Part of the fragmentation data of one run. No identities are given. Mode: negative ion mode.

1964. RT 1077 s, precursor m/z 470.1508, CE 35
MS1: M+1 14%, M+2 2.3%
(160.8958 3%)
(175.0836 5%)
(251.1846 3%)
(337.8428 3%)
(339.0403 9%)
(341.1360 70%)
(342.1230 80%)
(354.1257 3%)
(367.2593 10%)
(369.9768 2%)
(387.0754 26%)
(409.0421 5%)
(411.1594 9%)
(425.0663 100%)
(435.0547 2%)
(452.5216 3%)
(453.1783 4%)

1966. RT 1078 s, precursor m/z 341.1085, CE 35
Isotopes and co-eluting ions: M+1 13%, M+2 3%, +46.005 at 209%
(101.0937 5%)
(112.9760 15%)
(119.0131 15%)
(130.9407 6%)
(143.0681 15%)
(148.8868 3%)
(160.9920 21%)
(173.2052 2%)
(178.9698 100%)
(295.0970 10%)

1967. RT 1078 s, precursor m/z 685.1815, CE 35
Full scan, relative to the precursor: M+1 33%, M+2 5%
(303.0194 6%)
(321.0869 6%)
(342.8907 5%)
(344.9469 6%)
(363.0397 5%)
(479.2823 2%)
(521.2736 21%)
(539.2333 10%)
(581.1198 12%)
(625.2356 18%)
(667.1276 100%)

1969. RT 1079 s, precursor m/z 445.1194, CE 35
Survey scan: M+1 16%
(175.0411 12%)
(191.1081 13%)
(268.8234 100%)
(282.9969 13%)
(311.0347 15%)
(315.1796 17%)
(316.0785 79%)
(330.6819 14%)
(341.3571 56%)
(347.2825 59%)
(359.2110 22%)
(371.1980 41%)
(381.1142 17%)
(382.9762 9%)
(398.9248 49%)
(401.3556 21%)
(426.3893 9%)
(427.0553 94%)

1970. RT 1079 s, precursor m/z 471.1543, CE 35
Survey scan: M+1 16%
(161.1532 3%)
(175.1110 2%)
(250.7240 2%)
(261.0744 4%)
(341.1426 59%)
(342.1788 100%)
(343.2282 3%)
(344.2478 6%)
(366.9559 9%)
(372.8948 5%)
(382.9947 4%)
(387.0582 24%)
(411.1715 18%)
(423.9885 3%)
(425.0454 70%)
(427.4773 6%)
(429.0846 3%)
(453.1168 8%)

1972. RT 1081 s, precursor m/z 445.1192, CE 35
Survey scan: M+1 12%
(133.0795 13%)
(191.1053 10%)
(202.9692 22%)
(273.1432 9%)
(287.1422 21%)
(295.1229 9%)
(299.2325 9%)
(310.9506 55%)
(316.2087 41%)
(330.2053 9%)
(341.2542 100%)
(342.1645 11%)
(360.9977 10%)
(381.1167 29%)
(398.7438 16%)
(401.3794 12%)
(420.6765 20%)
(427.0625 31%)

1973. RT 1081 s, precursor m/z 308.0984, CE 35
(128.0603 100%)
(179.0187 2%)
(274.0555 2%)
(281.2400 6%)

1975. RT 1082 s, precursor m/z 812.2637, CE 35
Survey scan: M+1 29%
(330.0549 35%)
(529.9351 50%)
(623.8215 72%)
(645.2405 59%)
(683.2292 72%)
(714.0730 100%)

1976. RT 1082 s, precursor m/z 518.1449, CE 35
(175.0578 100%)
(176.1336 29%)
(176.9222 14%)
(269.2721 9%)
(309.2616 33%)
(341.1150 16%)
(341.9101 26%)
(384.2032 6%)
(389.2206 11%)
(419.8177 22%)
(427.8303 10%)
(471.9548 15%)
(491.0533 14%)
(500.1354 25%)

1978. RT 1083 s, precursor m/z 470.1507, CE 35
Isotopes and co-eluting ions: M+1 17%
(341.1873 100%)

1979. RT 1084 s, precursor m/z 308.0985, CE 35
(128.0648 100%)
(179.0895 2%)
(254.1570 3%)
(263.9842 5%)
(272.1846 3%)
(274.3132 2%)
(281.1854 2%)
(290.1571 4%)

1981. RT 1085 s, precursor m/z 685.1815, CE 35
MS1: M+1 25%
(303.3317 4%)
(304.2636 3%)
(321.1594 7%)
(343.0321 6%)
(344.0864 3%)
(346.1049 4%)
(397.8096 3%)
(496.8796 2%)
(521.2043 5%)
(522.2406 11%)
(539.8825 3%)
(551.9770 3%)
(581.0981 8%)
(582.1207 11%)
(626.0464 9%)
(640.1701 3%)
(667.0656 16%)
(668.1478 100%)

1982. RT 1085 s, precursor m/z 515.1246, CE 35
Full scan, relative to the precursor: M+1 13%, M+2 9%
(170.9274 6%)
(172.9349 8%)
(193.1016 10%)
(229.8260 7%)
(254.2846 5%)
(341.1645 100%)
(359.1948 11%)
(373.3395 8%)
(380.9193 32%)
(385.2054 11%)
(385.8481 10%)
(411.0007 7%)
(429.0448 4%)
(431.1191 6%)
(455.1202 25%)
(469.3394 14%)
(471.2097 12%)
(483.3786 6%)

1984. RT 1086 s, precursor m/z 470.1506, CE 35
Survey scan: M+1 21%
(341.0826 100%)

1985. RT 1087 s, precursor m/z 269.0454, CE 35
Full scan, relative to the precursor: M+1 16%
(133.0117 38%)
(149.0275 14%)
(151.0930 6%)
(159.1488 4%)
(181.0937 11%)
(183.1684 10%)
(184.1550 2%)
(185.0851 2%)
(197.1585 4%)
(201.0990 14%)
(223.0928 61%)
(225.0110 100%)
(226.1175 9%)
(227.0806 10%)
(241.0621 3%)
(251.0656 8%)

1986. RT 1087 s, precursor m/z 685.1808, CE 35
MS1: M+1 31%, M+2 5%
(198.8764 3%)
(304.0359 5%)
(321.2931 3%)
(343.2000 4%)
(344.0389 4%)
(364.0452 3%)
(498.3309 3%)
(512.0027 2%)
(521.1087 9%)
(522.1403 32%)
(539.9500 4%)
(581.3412 6%)
(582.2491 15%)
(625.7128 6%)
(626.3370 8%)
(667.0800 50%)
(668.0421 100%)

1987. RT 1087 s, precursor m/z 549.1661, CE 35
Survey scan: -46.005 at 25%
(419.1803 3%)
(503.1469 100%)
(530.7905 7%)

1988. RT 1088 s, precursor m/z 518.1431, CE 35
(175.0972 100%)
(198.1962 5%)
(244.8215 4%)
(323.0855 5%)
(326.1941 6%)
(326.8031 9%)
(337.9536 4%)
(342.0129 13%)
(344.9875 4%)
(359.9825 7%)
(383.7657 11%)
(388.1712 38%)
(388.9280 13%)
(420.2230 9%)
(471.7997 19%)
(489.9521 15%)

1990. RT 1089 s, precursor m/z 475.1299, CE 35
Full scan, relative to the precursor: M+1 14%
(133.0037 35%)
(245.1703 11%)
(265.1806 9%)
(280.1496 11%)
(299.1482 16%)
(303.3788 38%)
(340.9700 100%)
(342.2892 12%)
(346.1251 10%)
(346.8568 16%)
(363.0540 11%)
(370.9796 13%)
(377.3160 28%)
(385.0652 69%)
(428.8855 24%)
(431.0786 33%)
(443.1726 14%)
(457.1691 26%)

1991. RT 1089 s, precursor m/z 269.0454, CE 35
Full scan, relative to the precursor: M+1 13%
(114.9703 3%)
(132.9819 34%)
(149.0132 22%)
(150.9748 21%)
(158.9064 4%)
(167.1046 3%)
(182.1795 5%)
(183.0329 9%)
(197.1977 8%)
(201.0383 21%)
(208.8138 4%)
(223.1140 81%)
(223.9885 7%)
(225.0883 100%)
(227.0228 7%)
(239.2806 3%)
(241.1380 5%)
(250.8913 4%)

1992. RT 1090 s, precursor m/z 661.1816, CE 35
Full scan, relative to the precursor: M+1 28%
(454.4822 6%)
(471.2140 20%)
(472.2571 44%)
(495.1163 8%)
(496.4149 4%)
(513.3744 18%)
(514.2084 7%)
(526.3277 4%)
(550.0975 8%)
(567.3726 4%)
(568.2653 5%)
(585.9380 25%)
(586.5795 5%)
(602.0812 15%)
(620.3602 13%)
(629.6590 11%)
(630.2740 100%)
(644.0532 35%)

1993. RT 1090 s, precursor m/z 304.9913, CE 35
(114.9393 10%)
(132.9151 100%)
(175.0148 2%)
(231.0414 4%)
(245.0923 20%)
(259.1429 6%)
(261.0835 4%)
(287.1124 6%)

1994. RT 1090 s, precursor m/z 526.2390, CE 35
(169.8077 20%)
(210.0830 32%)
(255.9868 26%)
(300.2659 32%)
(304.3035 29%)
(348.2005 37%)
(352.1577 35%)
(359.2928 46%)
(365.1671 79%)
(380.1345 44%)
(392.2822 23%)
(397.0493 100%)
(436.4860 25%)
(481.7191 43%)
(482.3426 43%)
(507.3737 19%)
(507.9888 28%)

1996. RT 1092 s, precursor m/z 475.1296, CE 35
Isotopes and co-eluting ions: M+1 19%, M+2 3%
(133.1158 32%)
(186.1375 16%)
(191.1981 18%)
(241.2276 22%)
(299.1527 53%)
(339.2300 13%)
(341.1696 82%)
(343.3205 17%)
(345.0174 12%)
(371.1540 35%)
(381.1215 13%)
(385.2506 46%)
(413.1493 20%)
(415.4564 27%)
(428.4655 68%)
(430.8867 66%)
(438.9711 18%)
(456.8928 100%)

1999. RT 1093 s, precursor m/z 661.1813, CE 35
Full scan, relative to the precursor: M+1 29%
(305.1537 3%)
(318.3038 4%)
(411.7762 4%)
(418.1041 4%)
(422.1732 4%)
(454.3121 12%)
(471.2184 24%)
(472.2242 49%)
(496.4288 6%)
(514.1544 12%)
(568.1795 12%)
(585.3906 13%)
(586.2950 20%)
(588.2491 5%)
(602.3325 9%)
(620.1714 6%)
(630.0365 100%)
(644.2388 13%)

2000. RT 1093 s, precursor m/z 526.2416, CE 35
(243.9281 21%)
(333.2301 23%)
(333.9688 18%)
(350.2552 20%)
(358.1638 40%)
(359.1663 78%)
(365.2808 49%)
(379.2147 17%)
(439.2923 25%)
(466.1932 41%)
(479.0734 17%)
(481.9367 31%)
(496.2688 100%)

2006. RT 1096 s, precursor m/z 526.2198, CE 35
(191.8217 32%)
(244.0887 59%)
(304.0019 28%)
(332.8188 91%)
(343.9656 38%)
(350.0339 17%)
(359.2367 66%)
(362.0917 72%)
(376.0656 27%)
(392.0862 70%)
(394.1212 85%)
(395.9542 32%)
(397.1828 100%)
(419.7987 23%)
(508.4876 45%)

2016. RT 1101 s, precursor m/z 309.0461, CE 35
(115.0088 17%)
(118.8866 3%)
(128.1041 43%)
(129.0294 45%)
(133.0184 100%)
(149.0974 4%)
(173.0451 16%)
(174.9982 25%)
(182.0001 6%)
(198.0591 5%)
(231.1444 3%)
(235.0669 8%)
(236.9644 4%)
(263.1832 18%)
(264.9961 25%)
(281.3124 16%)
(291.1383 17%)
(294.2176 3%)

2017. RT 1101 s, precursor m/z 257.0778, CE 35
(92.8670 3%)
(128.0408 100%)
(145.1012 3%)
(169.0936 7%)
(171.1769 2%)
(173.1385 5%)
(184.0123 6%)
(187.0177 2%)
(210.9639 3%)
(213.0001 11%)
(215.1384 3%)
(229.1841 2%)
(239.2755 7%)

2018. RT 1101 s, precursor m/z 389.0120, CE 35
(174.9760 100%)
(191.0509 8%)
(212.9803 5%)
(341.1747 5%)
(342.1716 9%)
(343.1873 27%)
(344.7333 4%)
(371.0453 7%)

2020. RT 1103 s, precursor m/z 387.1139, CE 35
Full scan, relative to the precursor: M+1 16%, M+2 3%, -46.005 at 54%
(341.0853 100%)

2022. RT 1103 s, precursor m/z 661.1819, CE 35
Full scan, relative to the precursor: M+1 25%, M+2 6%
(411.2065 6%)
(435.3457 5%)
(453.1573 2%)
(471.1324 66%)
(495.2355 11%)
(513.1994 14%)
(525.2123 2%)
(543.3838 3%)
(567.3009 13%)
(585.3015 39%)
(601.0150 8%)
(611.1733 3%)
(619.2343 10%)
(629.2819 100%)
(643.1725 20%)

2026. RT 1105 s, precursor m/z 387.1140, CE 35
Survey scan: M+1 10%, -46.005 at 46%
(341.0745 100%)

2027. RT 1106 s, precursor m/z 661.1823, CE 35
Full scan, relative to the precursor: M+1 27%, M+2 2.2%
(411.1823 6%)
(435.1206 3%)
(453.1805 11%)
(471.1810 78%)
(495.3013 3%)
(507.2740 4%)
(513.2087 17%)
(525.3183 3%)
(535.2225 3%)
(543.3450 3%)
(549.5610 3%)
(567.2281 19%)
(583.2066 3%)
(585.2296 54%)
(601.2455 10%)
(619.2458 18%)
(629.3115 100%)
(643.0861 32%)

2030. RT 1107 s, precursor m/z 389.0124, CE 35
(175.0052 100%)
(191.0214 4%)
(212.9806 4%)
(342.1685 13%)
(343.2231 16%)
(359.1131 2%)
(371.0124 6%)

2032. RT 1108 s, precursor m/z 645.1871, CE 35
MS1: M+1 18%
(349.3703 3%)
(403.2913 2%)
(421.3866 3%)
(453.0592 13%)
(513.2465 22%)
(535.2484 3%)
(567.1553 12%)
(585.2679 100%)
(603.0662 6%)
(613.1344 6%)

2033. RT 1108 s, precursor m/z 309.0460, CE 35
(127.9626 41%)
(129.0435 65%)
(133.0584 100%)
(146.1279 3%)
(173.2050 17%)
(175.1362 7%)
(179.0934 5%)
(208.9274 3%)
(222.9414 2%)
(247.0796 6%)
(249.1884 6%)
(262.9851 14%)
(265.2180 13%)
(266.1031 4%)
(272.2079 2%)
(273.2260 3%)
(281.0556 8%)
(290.9893 11%)

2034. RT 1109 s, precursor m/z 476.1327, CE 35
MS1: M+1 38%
(174.9678 4%)
(183.1539 7%)
(192.2061 3%)
(249.9633 3%)
(261.0385 3%)
(283.9807 5%)
(291.1595 4%)
(299.0836 7%)
(341.8982 4%)
(347.1661 100%)
(377.9676 13%)
(385.0746 3%)
(385.9668 6%)
(389.0464 76%)
(404.1549 8%)
(413.6740 5%)
(416.0156 8%)
(429.9669 11%)

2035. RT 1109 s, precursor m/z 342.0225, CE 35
(100.9996 4%)
(112.9226 12%)
(119.0079 9%)
(130.9989 6%)
(143.0654 13%)
(143.9426 2%)
(160.9107 14%)
(174.9918 100%)
(178.9906 49%)
(179.8561 4%)
(191.0937 5%)
(295.1434 4%)
(298.1092 2%)

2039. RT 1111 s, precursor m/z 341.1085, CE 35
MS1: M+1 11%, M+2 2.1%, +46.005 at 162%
(101.0183 6%)
(113.0731 18%)
(118.9633 9%)
(125.0215 3%)
(130.9043 7%)
(133.0073 2%)
(143.0890 16%)
(149.0211 3%)
(161.0182 16%)
(173.0265 3%)
(178.9246 100%)
(279.1749 4%)
(281.0327 3%)
(295.1190 16%)
(323.1861 4%)

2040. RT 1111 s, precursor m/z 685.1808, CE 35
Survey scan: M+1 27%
(303.1174 4%)
(321.1736 3%)
(344.9573 5%)
(363.0850 3%)
(521.2507 18%)
(539.2276 4%)
(581.2197 22%)
(625.1013 22%)
(641.3410 3%)
(667.1779 100%)

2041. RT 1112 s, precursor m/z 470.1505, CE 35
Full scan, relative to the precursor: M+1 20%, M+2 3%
(295.1364 7%)
(297.1307 4%)
(298.9984 3%)
(310.9840 3%)
(336.8094 3%)
(339.0564 2%)
(341.1118 100%)
(342.2122 47%)
(367.0605 4%)
(379.0982 2%)
(381.0224 2%)
(387.0550 22%)
(411.0042 7%)
(425.0323 30%)
(427.0905 2%)
(452.8075 3%)

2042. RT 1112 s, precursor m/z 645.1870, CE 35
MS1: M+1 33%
(317.2409 3%)
(321.0689 2%)
(381.1070 6%)
(403.0866 2%)
(434.8005 4%)
(435.4155 4%)
(453.0458 11%)
(513.2618 33%)
(534.9340 4%)
(541.5128 3%)
(553.1194 2%)
(567.0735 36%)
(585.2194 100%)
(602.7115 5%)
(603.3369 8%)

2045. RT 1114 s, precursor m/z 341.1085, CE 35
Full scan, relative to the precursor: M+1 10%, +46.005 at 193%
(100.9974 4%)
(113.0776 17%)
(119.0341 13%)
(131.0178 6%)
(143.0102 16%)
(148.8863 5%)
(160.9895 21%)
(178.9978 100%)
(280.9982 6%)
(295.0970 14%)
(297.0829 3%)
(311.1675 2%)
(323.2975 3%)

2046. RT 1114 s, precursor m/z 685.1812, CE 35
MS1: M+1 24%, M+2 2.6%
(303.0487 3%)
(321.0728 9%)
(343.0615 2%)
(344.9059 5%)
(363.0872 3%)
(521.2161 25%)
(539.0191 11%)
(555.9762 3%)
(581.1252 20%)
(625.2244 33%)
(667.0458 100%)

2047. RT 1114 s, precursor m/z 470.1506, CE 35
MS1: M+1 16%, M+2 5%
(200.8292 2%)
(263.9705 3%)
(294.9721 7%)
(333.0585 3%)
(341.1571 100%)
(342.2180 75%)
(373.0645 2%)
(383.2771 6%)
(387.0157 17%)
(410.9873 9%)
(424.8525 45%)
(452.7319 3%)

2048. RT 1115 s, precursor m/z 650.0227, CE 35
(243.1989 20%)
(264.2691 40%)
(266.0811 33%)
(339.9044 43%)
(344.1010 27%)
(415.3590 20%)
(473.8853 100%)
(499.5978 17%)
(513.2073 17%)
(571.1929 51%)
(589.3530 29%)
(590.8061 26%)
(600.1874 32%)
(618.5944 18%)

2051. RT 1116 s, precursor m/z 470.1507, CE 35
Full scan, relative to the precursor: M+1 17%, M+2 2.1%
(178.8487 4%)
(191.2148 3%)
(221.1768 3%)
(295.0755 7%)
(337.1905 3%)
(339.0307 3%)
(341.0640 100%)
(342.1169 44%)
(368.9767 5%)
(378.9729 2%)
(383.1108 4%)
(387.0010 18%)
(411.0118 14%)
(423.0875 2%)
(424.9808 64%)
(450.9078 5%)
(453.0055 4%)

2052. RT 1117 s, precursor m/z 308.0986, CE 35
(127.9669 100%)
(179.0815 3%)
(216.9731 2%)
(263.7768 2%)
(281.0331 6%)
(290.1251 2%)

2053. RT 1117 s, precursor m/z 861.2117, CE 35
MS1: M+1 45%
(515.3159 18%)
(669.1415 53%)
(730.9579 27%)
(831.5980 100%)

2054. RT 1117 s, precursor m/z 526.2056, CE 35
(243.0925 16%)
(255.1460 30%)
(288.1915 11%)
(336.7417 14%)
(357.8832 41%)
(390.1012 31%)
(392.1609 32%)
(394.6884 25%)
(396.9113 100%)
(406.2042 46%)
(437.9503 18%)
(439.9056 19%)
(441.9490 18%)
(482.1380 32%)
(516.9442 73%)

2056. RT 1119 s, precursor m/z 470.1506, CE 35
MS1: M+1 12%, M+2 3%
(341.1807 100%)

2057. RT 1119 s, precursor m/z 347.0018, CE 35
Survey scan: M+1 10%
(114.9604 4%)
(133.0341 10%)
(174.9469 100%)
(191.0110 4%)
(287.0191 4%)

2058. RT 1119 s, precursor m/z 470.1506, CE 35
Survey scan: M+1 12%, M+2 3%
(174.8844 2%)
(262.7245 3%)
(295.0784 19%)
(341.1352 100%)
(342.2020 24%)
(372.9756 3%)
(387.1102 13%)
(393.1545 3%)
(410.9799 9%)
(425.0169 47%)
(453.0118 8%)

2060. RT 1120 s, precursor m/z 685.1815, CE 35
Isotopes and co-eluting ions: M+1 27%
(304.1840 4%)
(322.1540 12%)
(344.2023 4%)
(345.0316 6%)
(346.0562 4%)
(478.8076 2%)
(510.2817 5%)
(521.0680 13%)
(522.0494 21%)
(539.1065 4%)
(540.2578 10%)
(551.9692 2%)
(580.9870 3%)
(582.3289 23%)
(625.1307 2%)
(626.1525 24%)
(667.4542 40%)
(668.2747 100%)

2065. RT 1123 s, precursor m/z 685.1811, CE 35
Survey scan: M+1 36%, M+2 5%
(303.0951 5%)
(304.2860 10%)
(321.0976 9%)
(345.1277 7%)
(363.2104 7%)
(438.2404 6%)
(520.9648 7%)
(522.2347 32%)
(539.6655 7%)
(540.3156 10%)
(556.8829 5%)
(581.4999 8%)
(582.2838 26%)
(625.2141 9%)
(626.2402 51%)
(642.6411 7%)
(667.7529 90%)
(668.3573 100%)

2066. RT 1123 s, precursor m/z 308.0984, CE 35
(127.9314 100%)
(146.0075 2%)
(179.0737 5%)
(218.0836 4%)
(263.9838 2%)
(290.0529 8%)

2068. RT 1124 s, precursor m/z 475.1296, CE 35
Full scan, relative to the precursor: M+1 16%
(227.8008 8%)
(241.2328 7%)
(260.8298 8%)
(281.1525 8%)
(295.1571 8%)
(298.9062 15%)
(306.3647 10%)
(307.9605 11%)
(341.1960 17%)
(352.7408 10%)
(370.9953 12%)
(375.2740 11%)
(385.3160 35%)
(391.1643 12%)
(428.9777 24%)
(431.8874 14%)
(444.8860 18%)
(457.2063 100%)

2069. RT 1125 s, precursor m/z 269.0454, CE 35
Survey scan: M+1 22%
(132.9917 14%)
(149.0156 30%)
(151.0596 9%)
(159.1044 5%)
(162.9771 3%)
(167.0741 6%)
(180.1755 4%)
(181.0965 6%)
(183.1265 12%)
(196.1728 3%)
(197.2082 5%)
(201.0357 25%)
(222.9819 72%)
(224.0253 7%)
(225.0327 100%)
(226.1180 4%)
(227.1773 6%)
(251.1654 7%)

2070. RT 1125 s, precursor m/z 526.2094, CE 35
(183.8703 16%)
(275.1440 26%)
(314.0946 25%)
(356.8757 20%)
(379.8972 53%)
(390.1666 36%)
(393.8913 72%)
(395.9983 40%)
(455.0880 15%)
(480.0558 100%)
(482.0044 55%)
(482.9907 64%)

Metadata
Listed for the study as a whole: Petroselinum crispum, blank sample
MS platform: LTQ-FT (Thermo Fisher Scientific)
Sample: cultivar: Paramount; organism: Petroselinum crispum; tissue: shoot; treatment: greenhouse grown
Data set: LC-MS analysis of parsley
Accession: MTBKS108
